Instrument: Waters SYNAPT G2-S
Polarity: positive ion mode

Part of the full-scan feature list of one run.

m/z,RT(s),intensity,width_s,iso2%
219.048,176,1.6e2,15,-
191.910,176,1.5e2,12,-
229.133,176,1.5e2,10,-
161.006,176,1.1e2,23,-
200.137,177,1.9e2,7,-
217.853,177,1.9e2,7,-
120.006,177,1.7e2,10,-
348.051,177,1.5e2,8,-
138.958,178,3.4e2,3,-
176.977,178,2.1e2,15,-
219.889,178,1.6e2,8,-
173.863,178,1.1e2,11,-
137.959,179,2.5e2,11,-
169.898,179,1.3e2,9,-
191.925,179,1.2e2,6,-
184.917,180,1.3e2,6,-
109.957,180,1.1e2,8,-
141.929,180,1.0e2,18,-
117.930,180,3.7e2,4,-
124.952,180,2.8e2,5,-
262.849,180,1.9e2,12,-
275.874,180,1.9e2,8,-
307.846,180,1.5e2,3,-
220.925,180,7.9e1,10,-
238.886,181,1.5e2,4,-
260.926,181,1.4e2,14,-
165.905,182,2.7e2,4,-
138.966,182,2.5e2,5,-
207.978,182,1.7e2,9,-
182.954,183,3.2e2,9,-
247.854,183,1.5e2,16,-
125.979,183,7.7e1,5,-
208.935,184,3.0e2,5,-
140.087,184,1.6e2,7,-
143.951,184,1.5e2,6,-
130.002,184,1.4e2,6,-
170.088,184,1.2e2,13,-
187.117,184,1.0e2,9,-
214.909,185,3.0e2,5,-
134.937,185,2.4e2,7,-
184.880,185,2.0e2,12,-
90.973,185,9.6e1,14,-
181.918,185,9.3e1,7,-
104.004,186,3.6e2,9,-
194.110,186,3.0e2,8,-
165.975,186,1.2e2,7,-
131.925,186,3.4e2,7,-
152.898,186,2.1e2,2,-
218.862,186,1.4e2,7,-
125.958,186,9.7e1,7,-
248.850,186,8.9e1,13,-
196.902,187,1.0e2,8,-
149.960,187,9.3e1,6,-
218.919,188,3.7e2,5,-
112.962,188,9.8e1,8,-
280.858,188,7.6e1,5,-
229.850,189,1.8e2,11,-
184.875,189,1.6e2,11,-
121.967,190,2.0e2,3,-
105.029,190,1.5e2,7,-
429.222,190,1.4e2,12,-
114.961,191,4.0e2,7,-
120.006,191,1.1e2,9,-
318.812,191,6.3e1,3,-
145.924,191,2.2e2,9,-
92.962,191,1.8e2,4,-
181.917,191,1.5e2,4,-
269.907,191,1.3e2,7,-
170.091,191,1.1e2,10,-
114.979,192,2.7e2,5,-
187.916,192,1.8e2,24,-
113.936,192,1.5e2,6,-
260.874,192,1.3e2,7,-
80.942,192,1.1e2,4,-
191.932,193,5.5e2,23,-
141.977,193,3.1e2,7,-
175.913,193,2.8e2,7,-
108.958,193,2.4e2,4,-
192.929,193,1.8e2,13,-
392.801,193,1.4e2,7,-
137.958,194,4.3e2,5,-
181.978,194,2.2e2,6,-
151.916,194,2.2e2,12,-
115.960,194,1.7e2,10,-
130.003,194,1.5e2,13,-
412.746,194,1.1e2,7,-
186.911,194,1.4e2,6,-
165.978,194,1.4e2,7,-
133.922,194,1.1e2,9,-
139.958,195,1.6e2,7,-
194.924,195,1.4e2,6,-
88.979,195,1.1e2,7,-
279.848,195,1.0e2,8,-
267.888,195,8.8e1,10,-
156.957,196,5.6e2,9,-
100.953,196,4.2e2,8,-
102.008,196,3.9e2,5,-
142.954,196,2.5e2,9,-
118.082,196,2.2e2,13,-
301.064,196,1.6e2,16,-
